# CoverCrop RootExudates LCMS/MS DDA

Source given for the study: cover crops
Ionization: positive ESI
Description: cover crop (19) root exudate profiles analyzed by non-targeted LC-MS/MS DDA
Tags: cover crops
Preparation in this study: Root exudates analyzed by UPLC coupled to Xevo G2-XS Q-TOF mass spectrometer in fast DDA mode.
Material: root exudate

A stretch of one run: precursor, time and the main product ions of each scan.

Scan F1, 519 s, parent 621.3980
strong (>30%): 145.111 149.027 323.125 323.141 343.125 343.135 344.137 462.370 506.179 580.297

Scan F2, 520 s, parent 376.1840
strong (>30%): 244.095 276.125
medium (5-30%): 124.074 165.120 216.097 277.118 294.128 336.201 358.200 358.214

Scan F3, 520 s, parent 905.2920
strong (>30%): 905.287
weak (<5%): 171.065 255.029 421.222 449.233 675.213 722.769 741.793 783.209 851.767

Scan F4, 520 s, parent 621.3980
strong (>30%): 343.128 343.142 455.274 580.168 621.390
medium (5-30%): 208.071 265.118 317.106 421.078 433.274

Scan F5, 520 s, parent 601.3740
strong (>30%): 259.114 275.101 323.118 323.130 324.137 391.192 529.140
medium (5-30%): 131.079 443.160 464.174

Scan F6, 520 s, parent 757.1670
strong (>30%): 757.178
medium (5-30%): 229.053 675.240
weak (<5%): 355.310 361.144 385.099 459.223 641.188 642.158 675.207

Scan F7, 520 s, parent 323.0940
strong (>30%): 81.075 109.100 116.072 121.101 134.096 161.101 179.074 211.230 268.169 302.690

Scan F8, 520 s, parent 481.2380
strong (>30%): 100.118 123.050 187.110 220.100 321.104 335.177 365.098 399.105 419.365 435.215

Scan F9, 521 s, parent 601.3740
strong (>30%): 323.121 551.839
medium (5-30%): 208.141 302.141 323.142 378.093 392.223 429.271 544.141 544.345

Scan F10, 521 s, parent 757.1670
strong (>30%): 179.037 223.096 229.040 229.051 241.040 377.131 435.092 435.115 587.519 676.257

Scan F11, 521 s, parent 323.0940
strong (>30%): 83.054 100.113 109.105 119.090 133.111 137.061 137.100 189.076 192.089 242.254

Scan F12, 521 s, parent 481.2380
strong (>30%): 131.016 214.097 223.097 275.151 282.236 283.182 343.130 423.258 440.201 463.234

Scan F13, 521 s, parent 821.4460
strong (>30%): 821.452
medium (5-30%): 325.100 453.253 588.224 618.227 690.172 780.986
weak (<5%): 383.345 405.213 422.149

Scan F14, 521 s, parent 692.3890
strong (>30%): 209.101 292.202 459.236 491.237 495.267 551.507 570.579 611.273 652.340 683.774

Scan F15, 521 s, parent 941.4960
strong (>30%): 941.490
medium (5-30%): 790.325
weak (<5%): 387.202 491.240 597.392 630.284 811.313 839.728 859.217 906.974

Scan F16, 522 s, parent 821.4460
strong (>30%): 821.442
medium (5-30%): 801.337
weak (<5%): 155.071 171.070 323.145 472.731 500.125 592.294 738.290 776.268

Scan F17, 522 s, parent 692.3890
strong (>30%): 692.398
medium (5-30%): 292.188 353.112 405.839 648.306
weak (<5%): 278.179 403.159 555.620 604.160 649.304

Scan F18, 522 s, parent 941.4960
strong (>30%): 941.490
medium (5-30%): 244.147 698.217 768.356 777.847 815.676 859.963 861.101 862.137 918.834

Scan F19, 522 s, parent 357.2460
strong (>30%): 130.050
medium (5-30%): 84.044 84.052 95.085 129.066 131.054 228.230 256.167 284.166 314.211

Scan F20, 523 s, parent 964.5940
strong (>30%): 964.586
medium (5-30%): 133.085 947.557 948.547
weak (<5%): 177.110 269.153 307.166 533.318 884.001 919.482

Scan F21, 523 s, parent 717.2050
strong (>30%): 229.049 265.101 481.176 489.724 542.157 631.229 659.167 678.858 699.253 704.779

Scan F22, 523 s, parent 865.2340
strong (>30%): 865.233
medium (5-30%): 297.072 672.353
weak (<5%): 371.242 531.728 545.023 630.704 635.995 638.902 850.242

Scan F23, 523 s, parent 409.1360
strong (>30%): 107.048 159.122 174.077 209.151 252.099 270.244 355.237 363.238 379.102 392.392

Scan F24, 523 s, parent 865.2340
strong (>30%): 865.232
weak (<5%): 149.032 266.107 267.104 453.110 518.274 613.215 642.153 659.187 717.229

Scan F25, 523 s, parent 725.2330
strong (>30%): 171.120 281.188 298.056 403.094 415.122 627.447 640.575 649.725 665.938 707.334

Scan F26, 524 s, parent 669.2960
strong (>30%): 489.339 571.351 669.303
medium (5-30%): 390.169 425.765 489.363 490.345 572.352 614.547 631.179

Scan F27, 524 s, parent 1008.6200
strong (>30%): 1008.623
medium (5-30%): 133.085 221.141 726.910 818.699 960.804 991.586 991.624 992.596 1002.733

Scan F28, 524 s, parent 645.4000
strong (>30%): 105.068 133.088 177.112 178.123 229.052 347.191 363.125 465.272 611.862 628.437

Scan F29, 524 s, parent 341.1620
strong (>30%): 222.179 223.188 229.066 229.078
medium (5-30%): 119.086 139.011 191.032 222.193 234.113 283.120

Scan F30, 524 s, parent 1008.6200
strong (>30%): 547.291 863.099 991.562 1008.610
medium (5-30%): 175.103 426.187 531.300 573.362 704.388 921.274

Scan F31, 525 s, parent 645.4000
strong (>30%): 87.041 133.090 207.066 221.138 269.165 351.157 519.272 592.266 623.821 628.311

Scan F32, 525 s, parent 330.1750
strong (>30%): 159.115 178.130 178.173 190.160 211.122 246.220 248.237 260.230 275.058 280.100

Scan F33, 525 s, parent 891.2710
strong (>30%): 891.266
weak (<5%): 157.064 451.101 543.789 593.251 642.274 654.394 810.361 847.329 857.448

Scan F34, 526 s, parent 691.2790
strong (>30%): 283.172 647.307 683.462
medium (5-30%): 143.082 248.140 514.136 519.227 614.164 624.160 651.295

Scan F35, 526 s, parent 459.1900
strong (>30%): 337.115

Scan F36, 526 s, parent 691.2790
strong (>30%): 133.086 144.074 207.004 226.128 279.095 633.384 647.281 647.303 647.320 654.349

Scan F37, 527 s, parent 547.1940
strong (>30%): 399.197
medium (5-30%): 204.106 261.081 327.144 333.180 344.146 381.200 399.217 400.204 474.213

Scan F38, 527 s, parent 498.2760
strong (>30%): 154.123 279.074 292.158 301.144 328.686 360.210 400.289 417.129 448.042 453.146

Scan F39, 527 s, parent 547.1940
strong (>30%): 327.142 399.199
medium (5-30%): 133.087 351.667 381.184 382.192 387.201 391.162 511.241 530.362

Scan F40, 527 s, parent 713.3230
strong (>30%): 533.359 615.375
medium (5-30%): 181.055 238.119 414.141 416.231 534.368 534.389 631.997 653.366

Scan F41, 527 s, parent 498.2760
strong (>30%): 100.075 112.112 263.120 367.137 398.314 420.333 443.152 455.220 466.271 480.321

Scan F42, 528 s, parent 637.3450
strong (>30%): 637.351
medium (5-30%): 133.082 339.089 369.114 369.127 511.122 562.243 566.373 591.089 614.314

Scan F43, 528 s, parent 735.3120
strong (>30%): 735.320
medium (5-30%): 691.337
weak (<5%): 218.093 225.005 278.120 343.130 543.216 550.265 666.712 718.214

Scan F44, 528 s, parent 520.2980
strong (>30%): 184.075 520.293
medium (5-30%): 107.052 136.081 191.155 207.062 277.160 291.081 307.204 451.783

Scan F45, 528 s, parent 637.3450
strong (>30%): 637.351
medium (5-30%): 265.105 337.159 393.166 504.306 596.198 614.305 614.793 615.323 621.403

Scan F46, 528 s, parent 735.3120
strong (>30%): 735.320
medium (5-30%): 691.331
weak (<5%): 133.078 159.106 175.155 270.147 278.158 499.881 565.265 691.303

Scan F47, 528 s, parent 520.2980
strong (>30%): 184.073 184.083 520.302
medium (5-30%): 266.117 277.095 281.117 355.123 389.231 407.162 443.177

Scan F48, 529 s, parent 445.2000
strong (>30%): 201.133 284.244 319.242 323.125 323.143 334.727 355.226 364.161 404.175 427.306

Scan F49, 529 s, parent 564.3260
strong (>30%): 146.100 242.156 259.165 279.119 383.268 441.799 453.186 493.332 523.202 546.377

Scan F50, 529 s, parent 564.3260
strong (>30%): 139.076 196.119 214.099 228.197 277.129 350.216 353.175 441.800 442.799 518.095

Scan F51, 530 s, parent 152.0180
strong (>30%): 70.993 98.959 124.969
medium (5-30%): 59.075 59.937 69.993 83.941 106.066 124.958 126.968

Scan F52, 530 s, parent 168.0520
strong (>30%): 127.052 127.060
medium (5-30%): 102.044 107.023 125.039 126.046 126.076 127.082 141.069 151.057

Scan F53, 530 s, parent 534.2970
strong (>30%): 129.021 135.084 202.133 241.131 319.119 353.199 387.133 416.484 503.305 526.310

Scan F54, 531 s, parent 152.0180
strong (>30%): 69.991 70.992 83.053 98.967 124.965 126.960
medium (5-30%): 57.940 116.055 120.087 126.052

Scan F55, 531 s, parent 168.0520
strong (>30%): 127.052 127.062
medium (5-30%): 77.043 79.059 84.956 109.070 115.051 141.071 166.071
weak (<5%): 128.064

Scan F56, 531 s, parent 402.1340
strong (>30%): 157.001 161.050 191.144 203.088 232.115 300.079 329.110 361.150 370.227 385.242

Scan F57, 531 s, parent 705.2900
strong (>30%): 705.298
medium (5-30%): 141.081 169.054 367.158 564.451
weak (<5%): 465.272 529.509 563.520 662.482 689.303

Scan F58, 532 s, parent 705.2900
strong (>30%): 283.134 311.205 367.150 564.458 565.480 565.497 605.298 645.329 645.365 687.286

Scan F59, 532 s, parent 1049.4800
strong (>30%): 1049.465
medium (5-30%): 367.153 711.314
weak (<5%): 345.176 368.161 554.592 600.193 880.412 880.889 1012.991

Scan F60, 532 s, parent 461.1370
strong (>30%): 264.971 379.109
medium (5-30%): 252.966 266.987 291.160 296.330 309.183 345.079 361.130 380.119
